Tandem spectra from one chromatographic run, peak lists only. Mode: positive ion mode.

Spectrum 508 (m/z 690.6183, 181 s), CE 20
57.0346	11
59.0500	100
73.0293	14
84.9624	10
87.0449	34
89.0600	21
115.0757	30
117.0914	63
124.0807	14
133.0862	16
168.1072	15
171.1382	26
173.1176	15
175.1327	31
177.1114	16
233.1746	21

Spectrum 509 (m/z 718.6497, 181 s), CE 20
89.0607	33
117.0916	46
154.9664	34
184.0739	100
209.9081	34
370.8574	35
475.9923	34
489.2619	37
548.3669	33

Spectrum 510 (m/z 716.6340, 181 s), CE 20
51.9265	7
57.0344	14
59.0501	100
73.0293	15
87.0447	13
89.0604	20
101.0603	61
101.0966	9
108.0870	7
108.9802	6
115.0757	16
117.0912	69
124.0807	10
131.0887	13
133.0861	23
140.0928	6
159.1373	8
175.1331	29
177.1125	15
233.1748	22
291.2189	8
308.2347	6
402.2664	7

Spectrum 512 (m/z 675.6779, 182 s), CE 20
50.0593	5
57.0345	11
59.0501	100
74.9178	5
87.0450	7
89.0604	9
101.0965	7
102.0675	7
115.0758	11
117.0915	51
124.0808	12
133.0859	6
146.0934	14
151.0020	6
166.1662	5
168.1069	10
175.1170	7
175.1325	26
185.7972	7
190.1207	7
233.1753	22
392.0833	6

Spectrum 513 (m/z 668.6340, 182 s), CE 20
57.0343	25
59.0501	99
117.0917	100
124.0804	28
175.1336	61
182.1215	25
199.1339	30
215.1283	27
227.2006	30
277.1745	25
359.0278	38
360.0289	27
645.2280	27

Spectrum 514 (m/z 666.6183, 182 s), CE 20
57.0346	8
59.0501	100
60.0537	7
71.0890	70
71.0933	27
71.0960	10
87.0448	9
89.0600	5
102.0680	6
115.0760	20
117.0915	65
118.0947	9
124.0809	7
133.0863	8
145.0683	6
146.0934	8
168.1076	11
175.1328	32
191.8375	6
202.0810	6
233.1750	26
236.2147	6
359.0282	12
387.3299	6
388.6837	5
568.8342	6

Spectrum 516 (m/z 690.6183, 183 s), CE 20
57.0344	16
59.0501	100
71.0189	11
71.0866	13
73.0294	17
87.0448	39
115.0758	19
117.0842	12
117.0916	79
128.0475	13
131.0883	15
171.1381	26
175.1333	39
233.1750	33
441.1764	14
568.0059	16

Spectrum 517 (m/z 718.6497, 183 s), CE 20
59.0501	60
156.9048	33
175.1363	33
184.0740	100
282.7129	32
381.2975	31
448.0045	33
469.8479	31
507.5640	36
514.7335	29
626.1097	35

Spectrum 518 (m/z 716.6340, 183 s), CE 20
57.0344	13
59.0501	100
73.0292	6
76.0726	6
87.0448	15
89.0603	19
101.0603	53
102.0681	7
115.0759	20
117.0913	74
124.0807	9
131.0890	15
133.0861	19
146.0942	7
160.1097	7
168.1070	7
175.1172	9
175.1329	32
177.1126	17
190.1195	17
233.1751	25
239.1546	7
291.2165	7
361.2593	6
401.2228	6

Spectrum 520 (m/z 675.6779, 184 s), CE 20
51.0283	6
57.0344	11
59.0501	100
89.0605	7
90.1028	6
115.0759	24
117.0913	94
118.0947	11
124.0816	14
133.0866	8
146.0944	12
163.0334	8
168.1075	12
175.1330	43
176.1375	9
177.1126	10
190.1198	8
212.1328	8
233.1749	17
291.2168	8
465.6874	7
606.4693	7

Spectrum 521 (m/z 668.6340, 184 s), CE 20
59.0501	100
87.0447	27
115.0759	25
116.1239	22
117.0914	71
159.9016	21
175.1328	46
199.1328	59
266.0573	21
270.7453	24
288.9225	26
315.8078	19
332.1367	20
395.3157	25
640.5520	26

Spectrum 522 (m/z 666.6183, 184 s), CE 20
57.0345	13
59.0501	100
60.0535	6
87.0445	11
89.0606	7
99.0811	7
113.8920	6
115.0759	15
117.0914	73
124.0809	7
125.0348	4
133.0854	7
175.1330	39
176.1364	6
190.1205	6
233.1753	20
234.1788	7
291.2156	6
359.0273	10
442.0229	5
553.3304	6
618.8497	5

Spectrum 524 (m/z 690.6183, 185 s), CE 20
57.0344	17
59.0501	100
73.0292	16
87.0445	24
89.0605	13
99.0812	11
101.0967	13
108.0860	11
115.0756	19
117.0916	72
171.1375	21
175.1172	12
175.1329	44
177.1127	17
233.1751	17
358.3667	11
460.1349	12

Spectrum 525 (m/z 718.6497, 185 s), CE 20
59.0501	100
89.0605	67
101.0602	59
117.0912	86
133.0864	61
184.0740	99

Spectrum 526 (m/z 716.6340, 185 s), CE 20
57.0345	7
59.0501	100
70.8989	6
73.0293	11
87.0452	11
87.0632	10
89.0604	23
99.0810	14
101.0603	64
109.0760	8
115.0757	18
117.0915	69
124.0810	11
131.0889	15
133.0860	27
146.0937	9
153.1016	6
175.1011	6
175.1179	6
175.1329	31
177.1122	15
190.1202	10
233.1752	23
291.2148	7
308.2211	6

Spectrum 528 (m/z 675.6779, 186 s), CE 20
57.0345	13
59.0501	100
87.0448	8
89.0606	12
91.9148	6
115.0759	20
117.0915	70
118.0949	10
124.0808	10
133.0864	8
146.0942	15
168.1070	8
175.1334	33
190.1204	13
220.1513	11
233.1747	27
238.0427	5
243.1512	8
291.2148	10

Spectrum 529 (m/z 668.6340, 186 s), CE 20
57.0345	25
59.0500	100
80.0506	20
117.0914	44
133.0858	36
175.1329	40
199.1330	38
215.1275	34
227.1999	21
233.1752	24
360.0271	44
365.4359	21
457.2755	22
649.8077	23

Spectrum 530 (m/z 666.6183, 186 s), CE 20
57.0346	9
59.0501	100
70.8817	4
73.0294	5
73.0658	5
87.0448	9
89.0605	6
101.0967	6
115.0760	12
117.0914	66
118.0953	7
124.0813	9
131.1072	4
133.0864	9
139.8777	4
168.1075	10
175.1328	37
176.8526	4
184.0731	4
186.1288	5
212.1327	8
221.1386	5
222.8795	6
233.1753	16
256.9079	4
291.2170	5
359.0286	10
502.8553	5

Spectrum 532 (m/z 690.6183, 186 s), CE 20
57.0346	14
59.0501	96
71.0887	100
71.0931	58
71.0959	20
73.0293	9
87.0449	24
89.0602	11
115.0761	18
117.0916	67
133.0861	26
146.0939	12
171.1378	22
175.1332	33
177.1108	14
212.1369	9
233.1751	27
371.8527	10
627.2700	11
628.8242	10

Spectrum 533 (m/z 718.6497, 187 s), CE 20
59.0501	84
63.0704	30
77.0611	29
99.0299	29
101.0601	33
117.0908	30
174.0968	29
184.0730	100
284.7417	34
493.0127	32

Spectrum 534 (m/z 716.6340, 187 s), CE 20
57.0345	14
59.0501	100
64.0930	7
87.0449	28
89.0606	24
99.0813	8
101.0602	61
101.0968	10
108.0865	8
114.1304	7
115.0761	21
117.0915	69
131.0886	10
133.0862	32
146.0937	14
175.1180	11
175.1333	42
177.1120	19
190.1201	12
212.1314	7
215.9582	7
233.1750	25

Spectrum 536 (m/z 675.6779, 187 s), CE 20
57.0345	10
59.0501	100
73.0295	10
87.0449	12
89.0610	6
99.0810	9
101.0968	10
115.0758	12
117.0913	60
118.0944	10
124.0809	9
133.0864	11
137.8820	6
146.0940	15
167.1920	6
168.1076	11
175.1331	41
177.1122	9
190.1203	15
218.0892	8
233.1753	19
274.7331	6
291.2164	9

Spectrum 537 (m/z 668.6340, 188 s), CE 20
59.0502	98
59.9616	33
117.0916	100
175.1326	38
199.1329	68
215.1280	76
233.1731	35
255.0837	33
288.3455	31
354.1520	44
359.0307	34
359.1590	34
586.5565	39

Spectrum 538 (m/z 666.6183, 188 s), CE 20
57.0344	5
59.0501	100
60.0535	7
73.0658	6
87.0447	9
89.0603	7
99.0815	5
101.0604	4
101.0968	8
102.0683	7
115.0759	15
117.0915	69
118.0955	6
133.0864	12
146.0934	7
153.1023	5
168.1075	9
175.1332	27
177.1121	5
210.0833	6
222.8793	5
233.1741	20
291.2173	7
295.8056	5
301.7709	4
337.3860	5
435.5353	5
456.1248	5

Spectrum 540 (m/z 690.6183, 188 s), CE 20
57.0345	16
59.0501	100
73.0295	12
87.0448	31
87.0635	10
89.0605	15
96.9230	7
97.8588	8
99.0810	7
101.0964	10
104.0410	6
115.0759	13
117.0914	63
124.0812	20
133.0863	9
168.1068	7
171.1384	15
175.1330	34
177.1128	11
190.1208	19
212.1321	8
221.1378	13
226.1284	8
233.1748	20
427.4386	8
626.0075	8

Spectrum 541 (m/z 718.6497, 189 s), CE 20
59.0502	11
71.0615	6
71.0894	100
71.0935	25
73.0293	7
117.0916	9
133.0859	9
147.0768	6
184.0737	22
381.3021	8
395.4288	8
454.4131	6
623.5089	7

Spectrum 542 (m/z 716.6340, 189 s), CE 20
57.0344	14
59.0501	100
68.9125	4
73.0293	7
87.0450	10
89.0604	12
99.0808	9
101.0603	59
101.9047	5
102.0683	9
104.9629	5
115.0759	14
117.0914	57
124.0809	13
131.0886	9
133.0863	20
146.0939	8
168.1072	14
175.1170	10
175.1332	34
177.1124	15
190.1203	8
233.1752	17
571.1293	6
633.5049	7

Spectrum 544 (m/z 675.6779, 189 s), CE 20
57.0344	10
59.0501	100
89.0605	8
102.0681	9
115.0756	13
117.0913	67
124.0809	10
131.0890	6
133.0863	11
146.0939	12
153.1025	7
168.1067	7
175.1330	34
190.1197	13
199.1267	5
233.1745	34
270.9045	6

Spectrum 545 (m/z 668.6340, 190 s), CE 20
59.0501	100
87.0450	25
115.0758	49
117.0914	58
175.1333	32
199.1331	65
215.1278	26
298.1971	22
375.3036	25
633.3797	25

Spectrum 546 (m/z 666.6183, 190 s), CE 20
54.0580	4
57.0345	5
59.0501	100
73.0657	5
89.0604	10
99.0811	5
101.0965	10
115.0760	12
117.0914	70
118.0941	6
131.0889	5
133.0862	10
146.0938	5
168.1079	8
175.1332	38
177.1125	7
193.1445	5
212.1335	6
222.8798	6
233.1739	21
291.2175	6

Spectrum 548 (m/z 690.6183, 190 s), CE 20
57.0345	10
59.0501	100
73.0292	11
87.0447	14
92.9752	5
99.0812	7
101.0966	10
115.0757	21
117.0916	57
124.0812	8
133.0860	18
153.1020	10
168.1070	12
171.1381	13
175.1196	8
175.1328	40
177.1118	7
190.1212	9
204.1349	7
212.1329	9
233.1756	36
321.2357	6
442.7700	6

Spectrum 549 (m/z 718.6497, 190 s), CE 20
54.0670	32
59.0502	54
89.0605	48
117.0911	100
133.0860	44
184.0740	47
304.1508	41
458.3404	38
620.9989	41
674.3219	38

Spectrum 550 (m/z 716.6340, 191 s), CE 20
57.0344	13
59.0501	100
66.0187	5
71.0880	35
71.0926	45
71.0947	14
73.0293	7
87.0449	10
87.0632	6
89.0606	12
99.0810	12
101.0603	55
101.0964	6
102.0683	7
109.0762	6
115.0759	17
116.0832	6
117.0914	59
124.0813	12
131.0887	17
133.0864	24
145.8719	5
146.0944	8
175.1331	37
177.1124	13
190.1195	5
212.1335	5
233.1741	24

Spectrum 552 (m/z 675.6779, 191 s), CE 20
57.0346	12
59.0501	100
69.0708	7
82.9487	7
87.0449	9
87.0628	6
102.0681	12
108.0863	7
115.0759	15
117.0914	76
118.0950	9
124.0810	14
131.0889	9
137.1070	7
146.0941	24
153.1014	9
168.1076	16
175.1199	8
175.1329	45
190.1197	10
199.1265	12
200.8033	9
204.1539	10
217.1927	6
227.2047	8
233.1749	23
257.8130	8
291.2181	7

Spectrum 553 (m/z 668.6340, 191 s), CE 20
57.9611	24
59.0502	100
117.0914	69
133.0859	54
171.9316	25
175.1330	37

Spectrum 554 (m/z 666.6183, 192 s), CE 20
57.0345	14
59.0501	100
60.0535	5
87.0445	7
89.0604	8
99.0811	10
101.0604	5
101.0966	8
102.0682	8
108.0862	7
115.0754	9
117.0915	69
124.0816	5
131.0884	5
133.0862	8
146.0936	6
168.1074	10
175.1196	4
175.1329	30
176.1370	7
190.1197	12
197.1280	7
221.1382	7
222.8779	9
233.1751	22
291.2187	9
376.2327	5

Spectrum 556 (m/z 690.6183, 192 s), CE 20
57.0345	17
59.0501	100
73.0294	11
73.0340	5
87.0449	20
89.0604	13
99.0813	6
101.0967	8
102.0684	10
109.0758	9
110.9941	6
115.0757	15
117.0914	68
118.9254	5
124.0804	9
133.0858	13
168.1071	14
171.1383	14
175.1192	8
175.1324	31
177.1125	11
190.1198	7
233.1746	25
238.0938	6
291.8734	5

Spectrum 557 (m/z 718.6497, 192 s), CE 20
59.0500	47
133.0862	38
184.0735	100
419.1317	31
435.1571	32

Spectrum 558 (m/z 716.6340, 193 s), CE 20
57.0345	11
59.0501	100
73.0293	6
73.0657	4
86.0494	4
87.0451	14
89.0604	20
99.0812	4
101.0603	40
101.0965	7
109.0760	7
115.0757	11
117.0914	65
124.0808	5
131.0888	9
133.0861	16
146.0937	8
168.1069	9
175.1157	8
175.1331	26
177.1123	12
190.1202	4
233.1744	24
291.2194	5

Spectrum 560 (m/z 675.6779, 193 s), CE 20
57.0345	8
59.0501	100
87.0449	9
89.0605	7
99.8774	5
101.0966	6
102.0681	8
108.0860	5
115.0759	16
117.0913	85
118.0944	8
124.0811	9
133.0862	7
146.0935	12
153.1022	6
168.1075	20
175.1327	39
176.1364	6
177.1129	6
190.1202	21
200.8030	11
233.1747	24
234.1461	6
257.8132	5
342.7415	6
401.8803	6
407.2969	7

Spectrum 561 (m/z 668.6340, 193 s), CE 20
57.0347	28
59.0502	100
87.0447	33
117.0918	85
118.0948	27
138.9753	32
175.1340	35
199.1327	40
215.1287	45
233.1756	36

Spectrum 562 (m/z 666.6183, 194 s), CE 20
57.0345	10
59.0501	100
89.0605	9
99.0808	6
101.0969	4
102.0682	5
115.0760	15
117.0914	63
118.0950	5
124.0813	6
131.0889	7
133.0866	10
146.0937	5
168.1072	11
175.1328	33
177.1123	5
195.2070	4
197.1275	4
212.1339	6
221.1390	4
222.8792	6
233.1749	16
291.2173	9
354.3279	5
456.3633	4
614.6815	5

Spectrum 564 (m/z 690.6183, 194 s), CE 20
57.0345	16
59.0501	100
73.0292	8
87.0450	14
87.0630	6
94.0699	7
101.0966	8
102.0683	9
109.0760	17
115.0758	25
117.0915	75
124.0808	14
131.0894	10
133.0862	13
136.0778	6
146.0938	10
157.1226	9
168.1068	19
171.1380	7
175.1178	9
175.1328	42
177.1124	15
184.0735	6
190.1202	12
204.1545	7
212.1342	10
233.1748	38
291.2155	9

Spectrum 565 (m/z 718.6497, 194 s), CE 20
59.0499	52
89.0602	31
108.9842	31
135.0681	30
184.0734	100
187.0597	31
192.2051	32
246.7565	37
582.5731	32

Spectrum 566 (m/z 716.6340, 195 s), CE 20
57.0345	17
59.0501	100
73.0295	6
80.0555	10
87.0449	10
89.0606	17
99.0813	9
101.0602	43
101.0965	9
102.0682	14
103.0762	8
109.0759	13
115.0759	19
117.0914	76
124.0807	10
131.0888	16
133.0861	25
146.0942	15
159.1383	6
168.1070	9
175.1171	8
175.1333	34
177.1120	15
199.1258	12
212.1328	11
233.1737	30
291.2167	9
473.4264	7

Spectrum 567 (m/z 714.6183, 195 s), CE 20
57.0344	20
59.0501	100
87.0448	15
89.0605	18
99.0805	17
101.0602	37
115.0758	21
117.0910	64
119.0853	18
133.0861	27
168.1074	17
175.1328	36
177.1133	13
190.1200	25
233.1748	18
268.2260	12
413.3066	20
441.3362	28
561.8245	15
679.5687	19
702.7744	16

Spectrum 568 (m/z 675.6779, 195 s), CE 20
57.0345	9
59.0501	100
71.0903	81
73.0294	5
77.9621	5
89.0603	8
99.0808	8
101.0970	5
115.0756	14
117.0916	61
118.0949	7
124.0804	6
131.0889	6
133.0863	9
146.0943	8
153.1013	6
168.1069	11
175.1199	6
175.1329	32
177.1130	8
190.1206	11
233.1745	25
234.1783	5
243.1518	7
274.9150	5
291.2151	6
379.2107	5
383.8089	5

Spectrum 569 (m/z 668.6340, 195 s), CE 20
59.0502	100
64.8836	20
87.0451	19
89.0606	33
102.1188	17
117.0913	87
165.9652	20
175.1339	27
193.8239	21
199.1333	24
215.1287	31
231.7612	21
257.8316	23
369.2997	37
462.6771	22

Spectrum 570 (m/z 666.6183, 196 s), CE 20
57.0344	12
59.0501	100
64.9428	4
73.0254	4
73.0292	5
73.0653	6
87.0446	8
89.0603	10
99.0808	8
101.0966	8
115.0756	8
117.0915	66
124.0809	10
133.0860	8
157.1236	5
168.1072	5
175.1328	29
177.1124	10
212.1338	6
222.8786	7
233.1750	20
234.1778	6
335.3440	4
449.0914	5
546.4143	5
635.1997	4

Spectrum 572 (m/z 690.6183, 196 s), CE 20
57.0345	15
59.0501	100
60.0533	6
73.0293	11
87.0449	18
89.0602	11
99.0811	9
101.0969	9
102.0681	11
115.0758	16
116.0835	7
117.0914	67
124.0808	13
131.0891	7
133.0857	11
146.0936	9
153.1017	6
168.1069	19
171.1378	12
173.1181	6
175.1330	33
177.1121	9
190.1203	8
212.1335	13
221.1391	6
233.1752	16
291.2152	9
570.9044	6

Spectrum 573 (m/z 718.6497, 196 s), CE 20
59.0502	63
117.0914	54
141.9909	33
184.0736	100
220.8905	29
263.1668	29

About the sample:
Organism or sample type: Homo sapiens
Mass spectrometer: Thermo Q Exactive Plus Orbitrap
Study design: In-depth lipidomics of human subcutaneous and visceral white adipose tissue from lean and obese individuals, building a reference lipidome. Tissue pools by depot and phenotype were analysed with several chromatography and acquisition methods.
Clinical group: obese
Material: adipose tissue
This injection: depot location: Subcutaneous
Project: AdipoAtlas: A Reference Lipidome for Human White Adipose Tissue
